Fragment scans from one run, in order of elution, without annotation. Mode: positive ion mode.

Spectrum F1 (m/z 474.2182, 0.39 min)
strong (>30%): 86.098 132.102
medium (5-30%): 133.106 145.051 163.061
weak (<5%): 87.103 91.041 97.028 109.027 127.039 130.050 132.079 132.146 133.062 272.071

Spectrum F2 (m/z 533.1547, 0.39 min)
strong (>30%): 191.039 272.066 353.089 362.096
medium (5-30%): 182.033 200.044 261.029 263.059 279.041 281.070 321.050 344.085 363.058 363.099 381.069
weak (<5%): 101.035 127.039 146.021 158.997 161.029 173.028 183.036 184.032 219.015 242.054 251.059 273.069 280.044 297.050 302.077 322.060 323.079 325.071 332.087 354.096 423.085

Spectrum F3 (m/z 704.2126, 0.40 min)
strong (>30%): 365.105
medium (5-30%): 163.060 362.097 366.109
weak (<5%): 127.039 145.050 204.087 272.065 281.070 325.112 343.124 353.092 363.098

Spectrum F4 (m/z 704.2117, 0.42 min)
strong (>30%): 365.106
medium (5-30%): 163.060 362.097 366.109
weak (<5%): 127.039 145.050 204.087 272.065 281.072 325.113 343.123 353.093 363.102

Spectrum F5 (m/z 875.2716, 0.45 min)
strong (>30%): 362.097
medium (5-30%): 363.101 533.155
weak (<5%): 272.063 281.071 353.090 364.093 533.655 534.157

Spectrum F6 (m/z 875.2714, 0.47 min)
strong (>30%): 362.097
medium (5-30%): 363.099 533.155 533.657
weak (<5%): 272.066 281.070 353.093 364.095 534.154

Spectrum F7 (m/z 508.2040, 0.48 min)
strong (>30%): 120.081 166.086
medium (5-30%): 121.084 163.061 167.092 204.089 365.104
weak (<5%): 103.054 115.040 120.132 126.049 127.037 130.050 131.049 138.054 140.015 144.068 145.050 149.057 164.062 167.065 168.066 186.074 200.031 201.001 203.050 254.055 255.061 279.040 281.078 285.031 298.074 302.055 353.103 366.116 381.070

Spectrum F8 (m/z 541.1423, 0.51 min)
strong (>30%): 277.000 397.047
medium (5-30%): 91.035 97.028 115.038 127.040 145.051 163.061 174.965 186.969 204.971 210.966 216.979 228.980 234.993 255.999 261.026 271.063 274.999 278.002 288.997 289.059 293.022 294.015 295.014 300.999 313.064 337.022 349.027 352.072 353.100 361.074 379.035 379.074 398.055 401.054

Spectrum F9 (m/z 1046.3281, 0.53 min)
strong (>30%): 362.097 533.152
medium (5-30%): 343.125 363.101 365.106 533.654 534.155
weak (<5%): 163.061 186.076 204.085 325.112 353.097 360.149 364.096 366.131 534.656 535.161 704.703

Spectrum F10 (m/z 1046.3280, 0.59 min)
strong (>30%): 362.097 533.152
medium (5-30%): 163.061 325.115 363.102 365.104 533.654 534.153
weak (<5%): 145.050 204.087 326.113 340.898 343.120 344.131 353.099 360.147 364.100 366.133 535.155 702.243 704.201

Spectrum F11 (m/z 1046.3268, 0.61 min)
strong (>30%): 362.096 533.153
medium (5-30%): 363.103 365.107 533.656 534.155
weak (<5%): 145.053 163.063 204.088 272.063 281.078 325.119 343.118 344.073 353.098 360.152 361.151 362.219 364.099 366.106 366.144 525.166 533.709 702.230 703.724 704.219 704.699

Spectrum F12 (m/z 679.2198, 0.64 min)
strong (>30%): 365.105
medium (5-30%): 337.106 366.109
weak (<5%): 130.050 144.065 184.078 204.090 209.007 229.977 251.052 254.035 261.030 263.072 277.006 290.022 338.103 353.087 362.105 366.165 367.109 381.075 410.056 426.126 508.161 544.570 622.019

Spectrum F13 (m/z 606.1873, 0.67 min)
strong (>30%): 272.063 353.090 362.097 435.129
medium (5-30%): 186.081 191.036 200.051 203.026 204.085 232.025 233.047 242.049 248.150 255.039 261.024 263.062 264.064 269.016 278.143 279.045 281.071 284.025 291.053 321.052 323.044 329.025 354.105 363.092 365.106 366.116 393.076 435.074 483.105

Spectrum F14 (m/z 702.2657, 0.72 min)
strong (>30%): 362.097
medium (5-30%): 145.050 163.061 272.065 281.071 325.115 343.120 353.089 363.102 365.105
weak (<5%): 85.028 97.029 115.038 116.042 127.039 164.056 165.004 168.067 181.073 182.026 200.049 204.081 263.052 283.064 289.091 321.058 326.112 336.984 340.085 344.084 357.206 362.155 366.152 435.133 533.655 558.167

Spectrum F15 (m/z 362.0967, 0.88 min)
strong (>30%): 112.995 138.033 143.017 149.025 152.018 162.035 163.061 164.081 170.996 182.036 191.039 261.027 305.077 321.048 337.211
medium (5-30%): 109.031 132.022 152.989 155.023 179.025 203.053 221.096 239.070 296.943 315.040 347.094

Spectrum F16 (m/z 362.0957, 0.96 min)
strong (>30%): 97.027 119.020 127.042 136.990 143.063 145.055 162.079 166.111 179.010 189.005 228.002 237.031 261.034 272.975 297.055 305.095

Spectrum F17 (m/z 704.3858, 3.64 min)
strong (>30%): 110.072 249.099 266.124 320.168 361.200 379.209 542.269 543.277
medium (5-30%): 101.072 136.073 155.093 169.137 183.148 205.119 211.145 212.103 230.111 233.108 248.112 252.114 280.171 282.184 334.186 351.170 365.211 380.207 411.715 420.234 431.209 448.233 456.270 470.272 519.264 572.327 644.019 685.384

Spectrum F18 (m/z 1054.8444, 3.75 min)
strong (>30%): 228.172
medium (5-30%): 132.124 136.111 157.127 183.150 189.093 211.144 229.177 270.137 315.130 327.241 346.130 395.927 401.234 510.248 542.259 657.249 689.870 696.796 837.039 861.714 868.400 877.951 894.935 896.402 902.413 903.059 946.130 967.095 978.765 979.107 979.636 980.557 1040.108
weak (<5%): 233.083 940.770

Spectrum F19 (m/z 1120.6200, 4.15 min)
strong (>30%): 197.129 199.180 205.123 227.178 243.109 280.164 298.175 341.219 408.225 415.255 426.235 448.231 485.234 572.326 572.827 598.319 694.378 711.400 729.408 757.916 784.941 785.442 785.949 814.462 824.487 862.478 863.478 866.467 866.970 895.994 896.486 896.995 933.519 1109.109 1109.616 1120.618

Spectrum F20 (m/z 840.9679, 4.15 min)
strong (>30%): 110.072 136.077 169.134 183.147 199.183 205.120 211.145 227.175 230.115 243.108 252.108 280.164 282.181 298.178 334.188 365.211 372.155 379.176 426.234 448.231 462.236 464.224 485.234 519.269 572.329 572.826 577.310 598.316 615.355 658.364 666.372 691.351 729.406 740.374 757.919 814.457

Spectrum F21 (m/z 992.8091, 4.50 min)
strong (>30%): 119.083 136.078 169.133 183.149 197.128 205.117 211.143 212.104 230.113 280.169 282.186 298.175 325.188 396.222 408.223 413.731 424.251 426.232 448.232 470.274 495.297 509.305 572.331 603.348 608.380 622.390 716.929 721.461 729.397 740.385 784.943 862.477 933.518
medium (5-30%): 519.270 609.374 659.890

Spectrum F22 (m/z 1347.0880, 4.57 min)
strong (>30%): 169.132 197.129 325.187 396.226 509.309 566.329 622.389 785.444 1143.657 1290.052 1290.387 1347.092
medium (5-30%): 171.115 268.167 313.188 326.192 367.238 397.233 510.313 567.341 580.351 679.407 680.418 735.480 784.947 792.504 793.497 862.476 866.474 905.573 906.583 1144.637 1155.142 1212.150 1290.717 1291.059

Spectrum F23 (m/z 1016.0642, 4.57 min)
strong (>30%): 143.120 169.134 197.129 205.118 211.143 280.166 325.188 326.188 396.225 397.231 509.306 572.331 622.394 862.489 863.476 973.786
medium (5-30%): 136.074 183.149 230.115 268.165 282.177 298.178 313.190 334.190 365.212 426.235 448.226 470.267 566.327 572.834 615.359 623.396 693.434 729.401 973.286 973.531

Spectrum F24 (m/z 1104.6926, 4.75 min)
strong (>30%): 183.150 211.145 226.119 318.148 1071.555 1072.071 1072.554
medium (5-30%): 115.088 136.074 169.097 197.128 198.124 217.135 233.128 245.128 261.124 268.164 282.183 340.186 344.193 367.230 410.236 411.237 436.255 453.246 473.237 549.344 566.322 578.332 621.863 677.394 860.947 889.546 973.495 974.004 1022.545

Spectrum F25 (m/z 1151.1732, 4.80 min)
strong (>30%): 183.149 211.144 226.120 261.127 268.165 282.180 324.226 340.164 367.233 410.239 453.248 473.237 578.311 584.300 584.812 889.548
medium (5-30%): 169.096 169.132 244.164 318.148 344.197 382.246 422.239 436.253 465.209 480.323 523.326 566.331 579.300 636.301 677.403 739.405 776.472 942.495 1030.544 1031.538

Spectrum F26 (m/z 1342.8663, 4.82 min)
strong (>30%): 183.148 211.145 226.119 233.127 244.166 268.165 318.145 339.243 340.165 367.233 410.240 425.252 437.217 453.245 465.213 473.241 480.323 566.331 567.337 572.828 578.292 584.306 584.806 621.861 682.369 682.875 889.545 975.557 1167.608 1168.609 1310.156
medium (5-30%): 671.395 678.401 683.376 727.933 738.922

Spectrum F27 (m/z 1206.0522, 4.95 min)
strong (>30%): 211.144 226.119
medium (5-30%): 84.049 136.079 138.053 169.097 183.150 208.105 226.155 233.128 257.122 268.166 305.164 318.147 323.176 327.160 340.155 340.181 342.182 344.198 367.239 410.232 436.254 453.250 473.233 511.298 579.319 598.308 622.386 624.367 776.460 862.488 905.484 1059.609 1144.635 1194.077

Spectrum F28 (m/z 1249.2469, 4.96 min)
strong (>30%): 211.145 226.118 323.172 436.253 438.233
medium (5-30%): 110.072 169.093 183.148 198.124 226.151 227.117 233.127 242.150 268.161 309.159 325.223 327.166 339.201 340.191 408.258 410.239 439.239 440.248 453.241 493.276 511.285 552.320 566.324 567.317 598.301 624.368 721.426 946.535 1059.618 1060.616 1143.653

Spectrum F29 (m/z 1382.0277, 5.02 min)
strong (>30%): 226.118 268.166 436.252
medium (5-30%): 169.098 169.134 183.151 198.125 211.142 227.122 233.135 282.180 309.153 323.168 327.167 339.203 340.164 354.177 367.232 388.167 396.227 408.223 410.243 437.258 440.252 453.240 480.312 578.294 598.308 624.361 697.365 711.410 862.478 1059.614 1060.618 1132.615 1144.659

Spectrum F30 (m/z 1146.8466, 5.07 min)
strong (>30%): 183.149 211.144 226.119 323.175
medium (5-30%): 110.074 169.098 169.139 181.097 198.124 200.144 212.150 217.135 233.127 268.166 282.184 309.153 318.145 324.229 340.166 354.177 388.164 410.242 436.258 452.289 453.244 470.249 473.235 480.324 511.295 566.328 578.311 598.294 624.367 1060.626 1143.640 1144.670

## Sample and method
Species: Homo sapiens
Mass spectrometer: maXis
Clinical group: healthy
Extract: methanol-water (4:1)
Method: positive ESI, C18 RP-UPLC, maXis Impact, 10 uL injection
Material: breast milk
Keywords: breast milk, GNPS, SEED CMI
Repository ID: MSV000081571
